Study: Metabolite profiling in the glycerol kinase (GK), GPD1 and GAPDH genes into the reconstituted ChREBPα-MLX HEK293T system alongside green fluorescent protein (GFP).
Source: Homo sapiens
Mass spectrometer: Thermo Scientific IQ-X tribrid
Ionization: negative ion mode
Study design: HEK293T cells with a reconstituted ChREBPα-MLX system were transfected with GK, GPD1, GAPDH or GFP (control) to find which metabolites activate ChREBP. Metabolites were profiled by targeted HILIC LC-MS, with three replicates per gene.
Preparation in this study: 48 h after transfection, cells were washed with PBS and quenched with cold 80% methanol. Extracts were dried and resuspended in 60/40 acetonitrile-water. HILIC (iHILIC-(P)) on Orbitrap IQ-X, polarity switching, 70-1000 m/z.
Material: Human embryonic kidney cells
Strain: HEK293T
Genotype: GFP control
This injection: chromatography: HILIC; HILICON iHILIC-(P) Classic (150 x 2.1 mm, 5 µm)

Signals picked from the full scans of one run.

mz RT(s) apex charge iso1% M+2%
135.945 117 1.3e5 - - -
189.077 117 9.9e4 - - -
80.965 117 9.5e4 - - -
117.061 117 9.3e4 - - -
245.139 117 8.7e4 1 16 -
73.029 117 8.7e4 - - -
191.054 117 8.4e4 - - -
212.036 117 8.4e4 - - -
144.103 117 7.4e4 - - -
117.060 117 6.8e4 - - -
172.007 117 6.2e4 - - -
93.035 117 6.1e4 - - -
229.119 117 5.6e4 - - -
84.045 117 5.4e4 - - -
156.067 117 5.1e4 - - -
137.940 117 5.0e4 - - -
117.051 117 5.0e4 - - -
228.010 117 4.1e4 - - -
237.091 117 3.8e4 - - -
261.124 117 3.5e4 - - -
239.140 117 3.2e4 - - -
230.111 117 2.4e4 - - -
305.124 117 2.4e4 - - -
281.248 117 2.3e4 - - -
82.030 117 2.2e4 - - -
356.182 117 1.9e4 - - -
256.236 117 1.5e4 - - -
153.067 118 1.0e5 - - -
450.262 118 9.7e4 - - -
330.167 118 5.5e4 - - -
153.981 118 5.4e4 - - -
259.130 118 5.0e4 - - -
117.050 118 3.1e4 - - -
610.372 118 3.0e4 - - -
133.051 120 6.7e4 - - -
438.299 120 3.2e4 - - -
116.018 120 2.3e4 - - -
584.356 121 2.1e5 1 28 -
437.267 121 7.4e4 - - -
134.061 121 4.5e4 - - -
169.018 121 3.9e4 - - -
374.139 121 3.9e4 - - -
304.122 121 3.8e4 - - -
85.066 121 3.8e4 - - -
566.346 121 3.0e4 1 35 -
463.282 121 2.5e4 - - -
401.204 121 1.7e4 - - -
114.092 121 1.5e4 - - -
132.029 121 1.4e4 - - -
128.072 123 2.0e5 - - -
173.082 123 2.0e5 1 10 -
147.066 123 1.8e5 - - -
275.150 123 8.4e4 - - -
540.330 123 7.9e4 1 26 -
563.346 123 7.7e4 - - -
201.034 123 7.6e4 - - -
461.267 123 5.0e4 - - -
204.034 123 4.8e4 - - -
520.341 123 3.9e4 1 29 -
237.011 123 3.7e4 - - -
328.188 123 3.7e4 - - -
167.046 123 2.9e4 - - -
457.234 123 2.3e4 - - -
393.241 123 2.1e4 - - -
111.082 124 2.2e5 - - -
155.071 124 1.5e5 - - -
199.115 124 1.3e5 - - -
295.140 124 6.9e4 - - -
93.071 124 6.1e4 - - -
568.362 124 5.1e4 1 33 -
580.325 124 3.6e4 - - -
198.118 124 3.2e4 - - -
221.103 124 3.0e4 - - -
199.072 124 3.0e4 - - -
568.325 124 2.2e4 - - -
273.091 124 2.0e4 - - -
360.177 124 1.7e4 - - -
235.119 126 2.1e5 1 10 -
99.009 126 1.6e5 - - -
151.007 126 1.5e5 - - -
206.049 126 1.4e5 - - -
144.067 126 1.3e5 - - -
111.045 126 1.0e5 - - -
203.129 126 1.0e5 1 10 -
219.087 126 9.3e4 1 9 -
537.331 126 8.7e4 1 24 -
105.056 126 8.2e4 - - -
247.119 126 5.3e4 - - -
494.325 126 5.0e4 1 34 -
180.019 126 3.7e4 - - -
203.002 126 3.1e4 - - -
421.272 126 2.6e4 - - -
530.301 126 2.3e4 - - -
125.001 126 2.2e4 - - -
433.236 126 2.2e4 - - -
431.217 126 2.1e4 - - -
227.202 126 2.0e4 - - -
313.165 126 1.7e4 - - -
96.045 126 1.5e4 - - -
253.086 126 1.5e4 - - -
